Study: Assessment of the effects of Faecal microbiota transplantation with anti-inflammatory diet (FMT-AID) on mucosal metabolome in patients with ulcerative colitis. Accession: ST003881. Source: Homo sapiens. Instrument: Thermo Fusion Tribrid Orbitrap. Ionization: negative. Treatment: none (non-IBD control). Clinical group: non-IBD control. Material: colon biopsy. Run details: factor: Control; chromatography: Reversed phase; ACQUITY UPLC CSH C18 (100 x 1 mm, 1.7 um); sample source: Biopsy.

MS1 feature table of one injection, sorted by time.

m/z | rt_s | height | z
150.916 | 19 | 6.2e3 | -
221.843 | 19 | 6.1e3 | -
342.855 | 19 | 5.9e3 | -
225.113 | 19 | 5.7e3 | -
455.821 | 19 | 5.6e3 | -
240.907 | 19 | 5.0e3 | -
176.934 | 19 | 4.8e3 | -
241.883 | 21 | 6.2e4 | -
91.005 | 21 | 4.6e4 | -
309.857 | 21 | 4.2e4 | -
371.901 | 21 | 4.0e4 | -
291.865 | 21 | 2.6e4 | -
208.935 | 21 | 2.6e4 | -
424.818 | 21 | 2.1e4 | -
403.879 | 21 | 1.4e4 | -
390.875 | 21 | 1.2e4 | -
116.914 | 21 | 1.1e4 | -
209.935 | 21 | 1.1e4 | -
350.858 | 21 | 1.0e4 | -
142.929 | 21 | 1.0e4 | -
443.865 | 21 | 1.0e4 | -
201.906 | 21 | 8.9e3 | -
306.859 | 21 | 8.7e3 | -
297.901 | 21 | 8.4e3 | -
173.118 | 21 | 7.4e3 | -
75.010 | 21 | 7.0e3 | -
192.890 | 21 | 6.3e3 | -
259.910 | 21 | 6.0e3 | -
236.878 | 21 | 5.9e3 | -
149.045 | 21 | 4.5e3 | -
114.934 | 23 | 9.3e4 | -
303.914 | 23 | 8.5e4 | -
275.919 | 23 | 3.7e4 | -
356.831 | 23 | 3.2e4 | -
102.933 | 23 | 2.7e4 | -
159.939 | 23 | 2.5e4 | -
262.912 | 23 | 2.0e4 | -
309.870 | 23 | 1.8e4 | -
359.871 | 23 | 1.7e4 | -
311.852 | 23 | 1.5e4 | -
359.853 | 23 | 1.4e4 | -
154.975 | 23 | 1.3e4 | -
194.906 | 23 | 9.9e3 | -
492.806 | 23 | 9.7e3 | -
343.906 | 23 | 9.1e3 | -
209.919 | 23 | 8.7e3 | -
287.906 | 23 | 8.2e3 | -
117.936 | 23 | 7.9e3 | -
235.933 | 23 | 7.7e3 | -
320.864 | 23 | 7.6e3 | -
100.926 | 23 | 7.2e3 | -
427.859 | 23 | 7.1e3 | -
286.912 | 23 | 6.3e3 | -
307.896 | 23 | 5.9e3 | -
168.030 | 23 | 5.4e3 | -
220.849 | 23 | 5.3e3 | -
352.854 | 24 | 7.1e4 | -
261.851 | 24 | 7.0e4 | 1
118.927 | 24 | 5.1e4 | -
353.896 | 24 | 4.8e4 | -
134.894 | 24 | 3.6e4 | -
420.841 | 24 | 2.6e4 | -
101.934 | 24 | 2.5e4 | -
375.878 | 24 | 2.5e4 | -
311.834 | 24 | 2.1e4 | -
329.839 | 24 | 1.8e4 | -
218.854 | 24 | 1.5e4 | -
116.931 | 24 | 1.4e4 | -
488.829 | 24 | 1.0e4 | -
213.888 | 24 | 1.0e4 | -
247.924 | 24 | 9.7e3 | -
241.900 | 24 | 8.9e3 | -
278.853 | 24 | 8.3e3 | -
256.846 | 24 | 7.8e3 | -
183.913 | 24 | 6.5e3 | -
379.839 | 24 | 5.3e3 | -
97.959 | 24 | 5.3e3 | -
160.935 | 26 | 8.9e4 | -
145.923 | 26 | 2.2e4 | -
161.936 | 26 | 1.2e4 | -
89.026 | 26 | 1.1e4 | -
146.931 | 26 | 7.5e3 | -
392.870 | 26 | 7.4e3 | -
201.113 | 26 | 7.3e3 | -
224.921 | 26 | 7.0e3 | -
275.880 | 28 | 4.0e4 | -
291.884 | 28 | 3.8e4 | -
229.874 | 28 | 3.4e4 | -
322.887 | 28 | 3.2e4 | -
369.861 | 28 | 2.7e4 | -
215.869 | 28 | 2.5e4 | -
91.014 | 28 | 1.8e4 | -
130.944 | 28 | 1.7e4 | -
217.866 | 28 | 1.7e4 | -
113.926 | 28 | 1.4e4 | -
324.882 | 28 | 1.2e4 | -
116.931 | 28 | 1.0e4 | -
219.845 | 28 | 9.3e3 | -
98.939 | 28 | 9.0e3 | -
482.812 | 28 | 8.2e3 | -
146.961 | 30 | 8.4e4 | -
365.884 | 30 | 7.6e4 | -
246.887 | 30 | 6.0e4 | -
178.949 | 30 | 5.1e4 | -
264.927 | 30 | 3.1e4 | -
226.928 | 30 | 1.0e4 | -
91.009 | 30 | 7.0e3 | -
152.978 | 31 | 9.8e4 | -
150.983 | 31 | 4.0e4 | -
91.005 | 31 | 3.6e4 | -
440.887 | 31 | 3.0e4 | -
91.006 | 31 | 1.9e4 | -
173.007 | 33 | 9.9e4 | -
296.951 | 33 | 6.5e4 | -
326.903 | 33 | 3.4e4 | -
91.006 | 33 | 1.9e4 | -
198.923 | 33 | 1.8e4 | -
157.012 | 35 | 6.3e4 | -
112.972 | 37 | 9.3e4 | -
163.005 | 42 | 9.3e4 | -
203.946 | 42 | 9.3e4 | -
71.014 | 42 | 8.9e4 | -
124.010 | 42 | 7.5e4 | -
131.035 | 42 | 7.1e4 | -
159.011 | 44 | 8.9e4 | -
258.075 | 44 | 8.2e4 | -
310.019 | 44 | 7.1e4 | -
158.941 | 44 | 6.3e4 | -
190.998 | 44 | 5.0e4 | -
115.021 | 44 | 4.2e4 | -
233.078 | 45 | 8.6e4 | -
161.026 | 45 | 8.2e4 | -
168.836 | 47 | 7.5e4 | -
85.029 | 47 | 6.2e4 | -
220.083 | 47 | 5.7e4 | -
326.046 | 47 | 5.0e4 | -
164.957 | 49 | 9.0e4 | -
99.009 | 49 | 8.3e4 | -
258.039 | 49 | 7.4e4 | -
163.025 | 49 | 6.9e4 | -
314.993 | 49 | 4.3e4 | -
301.045 | 49 | 4.1e4 | -
296.983 | 49 | 4.0e4 | -
303.049 | 49 | 2.8e4 | -
203.799 | 51 | 8.7e4 | -
365.049 | 51 | 7.2e4 | -
537.063 | 51 | 6.8e4 | -
149.045 | 51 | 5.1e4 | -
173.009 | 51 | 4.4e4 | -
270.986 | 51 | 2.8e4 | -
202.996 | 51 | 2.6e4 | -
172.986 | 51 | 2.4e4 | -
178.940 | 51 | 2.4e4 | -
199.774 | 51 | 1.8e4 | -
344.076 | 52 | 8.9e4 | -
387.010 | 52 | 8.2e4 | -
401.058 | 52 | 7.3e4 | -
419.068 | 52 | 7.1e4 | -
413.033 | 52 | 6.3e4 | -
96.971 | 52 | 6.2e4 | -
383.047 | 52 | 4.9e4 | -
96.980 | 52 | 4.8e4 | -
427.054 | 52 | 4.4e4 | 1
361.018 | 52 | 3.9e4 | -
273.002 | 52 | 3.4e4 | -
161.063 | 52 | 3.2e4 | -
195.815 | 52 | 2.6e4 | -
346.073 | 52 | 2.5e4 | -
451.050 | 52 | 2.4e4 | -
194.977 | 52 | 1.8e4 | -
390.081 | 52 | 1.7e4 | -
278.899 | 52 | 1.7e4 | -
518.137 | 52 | 1.7e4 | -
266.989 | 52 | 1.6e4 | -
196.951 | 54 | 8.6e4 | -
96.971 | 54 | 8.4e4 | -
398.026 | 54 | 8.4e4 | -
390.901 | 54 | 8.1e4 | -
180.900 | 54 | 7.2e4 | -
197.895 | 54 | 5.3e4 | -
504.053 | 54 | 5.1e4 | -
252.905 | 54 | 4.8e4 | -
290.088 | 54 | 4.7e4 | -
291.013 | 54 | 4.2e4 | -
378.982 | 54 | 4.1e4 | -
341.005 | 54 | 3.5e4 | -
469.060 | 54 | 3.5e4 | -
330.871 | 54 | 3.1e4 | -
371.015 | 54 | 3.0e4 | -
386.974 | 54 | 2.9e4 | -
424.966 | 54 | 2.9e4 | -
379.029 | 54 | 2.9e4 | -
268.983 | 54 | 2.9e4 | -
343.020 | 54 | 2.8e4 | -
241.892 | 54 | 2.8e4 | -
500.126 | 54 | 2.8e4 | -
510.860 | 54 | 2.7e4 | -
294.928 | 54 | 2.7e4 | -
428.848 | 54 | 2.7e4 | -
568.129 | 54 | 2.6e4 | -
